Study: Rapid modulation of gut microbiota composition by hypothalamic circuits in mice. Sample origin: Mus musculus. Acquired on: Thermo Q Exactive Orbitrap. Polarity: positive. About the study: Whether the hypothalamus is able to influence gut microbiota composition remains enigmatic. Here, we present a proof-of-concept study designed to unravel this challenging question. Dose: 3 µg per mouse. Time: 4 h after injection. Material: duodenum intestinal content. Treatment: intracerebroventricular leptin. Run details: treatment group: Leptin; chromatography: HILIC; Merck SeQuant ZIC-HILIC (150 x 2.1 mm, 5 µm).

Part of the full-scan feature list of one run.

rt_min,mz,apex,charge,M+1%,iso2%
4.83,151.0418,3.9e4,-,-,-
4.83,162.0760,3.2e4,-,-,-
4.89,100.0757,1.7e6,-,-,-
4.89,118.0862,1.5e6,-,-,-
4.89,116.0706,1.2e6,-,-,-
4.89,74.0964,1.2e6,-,-,-
4.89,90.0549,1.0e6,-,-,-
4.89,160.1332,7.7e5,1,8,-
4.89,168.0655,5.1e5,1,11,-
4.89,79.0291,4.7e5,-,-,-
4.89,104.1069,3.2e5,-,-,-
4.89,371.2285,3.1e5,-,-,-
4.89,247.1286,2.6e5,-,-,-
4.89,273.1229,2.5e5,-,-,-
4.89,543.3137,2.3e5,1,30,-
4.89,122.0270,2.0e5,-,-,-
4.89,676.3660,1.6e5,-,-,-
4.89,131.0161,1.6e5,-,-,-
4.89,199.1440,1.5e5,-,-,-
4.89,559.3085,1.4e5,-,-,-
4.89,229.1545,1.4e5,-,-,-
4.89,291.1006,1.3e5,-,-,-
4.89,124.0757,1.2e5,-,-,-
4.89,224.1072,1.0e5,-,-,-
4.89,430.2291,9.3e4,-,-,-
4.89,474.2554,9.0e4,-,-,-
4.89,184.0605,8.7e4,-,-,-
4.89,155.0815,8.5e4,-,-,-
4.89,149.0422,8.4e4,-,-,-
4.89,419.2131,7.9e4,-,-,-
4.89,182.0812,7.4e4,-,-,-
4.89,122.0844,7.0e4,-,-,-
4.89,476.2167,6.7e4,-,-,-
4.89,542.2452,6.7e4,-,-,-
4.89,415.2186,6.2e4,-,-,-
4.89,293.1490,6.1e4,-,-,-
4.89,539.3191,5.9e4,-,-,-
4.89,86.0235,5.3e4,-,-,-
4.89,691.5091,5.2e4,-,-,-
4.89,219.0797,4.8e4,-,-,-
4.89,245.1857,4.6e4,-,-,-
4.89,121.0648,4.6e4,-,-,-
4.89,499.3279,4.6e4,-,-,-
4.89,527.3184,4.4e4,-,-,-
4.89,136.0757,4.2e4,-,-,-
4.89,112.0757,4.2e4,-,-,-
4.89,108.0808,4.1e4,-,-,-
4.89,231.1701,4.0e4,-,-,-
4.89,263.1387,3.8e4,-,-,-
4.89,748.5265,3.2e4,-,-,-
4.94,531.3096,1.3e6,-,-,-
4.94,72.0808,7.3e5,-,-,-
4.94,60.0447,4.5e5,-,-,-
4.94,358.3310,3.8e5,1,22,-
4.94,390.3210,3.1e5,1,27,-
4.94,274.1394,2.7e5,1,15,-
4.94,229.1181,2.4e5,-,-,-
4.94,259.2014,2.2e5,-,-,-
4.94,405.1975,1.5e5,-,-,-
4.94,210.0915,1.4e5,-,-,-
4.94,444.2446,1.4e5,-,-,-
4.94,428.2500,1.2e5,-,-,-
4.94,148.0362,1.0e5,-,-,-
4.94,132.0113,9.9e4,-,-,-
4.94,409.2441,9.7e4,-,-,-
4.94,334.2371,9.4e4,-,-,-
4.94,170.0811,8.2e4,-,-,-
4.94,228.1957,6.8e4,-,-,-
4.94,429.2338,6.2e4,-,-,-
4.94,458.2606,5.7e4,-,-,-
4.94,269.1493,5.4e4,-,-,-
4.94,145.1084,5.4e4,-,-,-
4.94,132.0768,5.0e4,-,-,-
4.94,111.0917,5.0e4,-,-,-
4.94,520.2740,4.9e4,-,-,-
4.94,102.0372,4.4e4,-,-,-
4.94,199.1804,4.1e4,-,-,-
4.94,529.2943,3.7e4,-,-,-
4.94,203.1390,3.5e4,-,-,-
5.00,180.1018,1.3e6,1,11,-
5.00,514.2831,4.9e5,1,32,-
5.00,512.4672,4.2e5,1,36,-
5.00,432.3833,2.5e5,1,27,-
5.00,120.0808,2.3e5,-,-,-
5.00,208.0638,1.3e5,-,-,-
5.00,470.2605,8.1e4,-,-,-
5.00,470.2972,7.8e4,-,-,-
5.00,564.2662,6.9e4,-,-,-
5.00,401.2028,5.0e4,-,-,-
5.00,105.9534,4.5e4,-,-,-
5.00,156.0654,4.4e4,-,-,-
5.00,152.0818,3.9e4,-,-,-
5.00,215.1026,3.5e4,-,-,-
5.05,333.2169,3.0e5,-,-,-
5.05,128.0276,1.6e5,-,-,-
5.05,136.1121,1.1e5,-,-,-
5.05,212.1491,1.0e5,-,-,-
5.05,192.1382,8.9e4,-,-,-
5.05,218.1386,6.0e4,-,-,-
5.05,200.1070,5.6e4,-,-,-
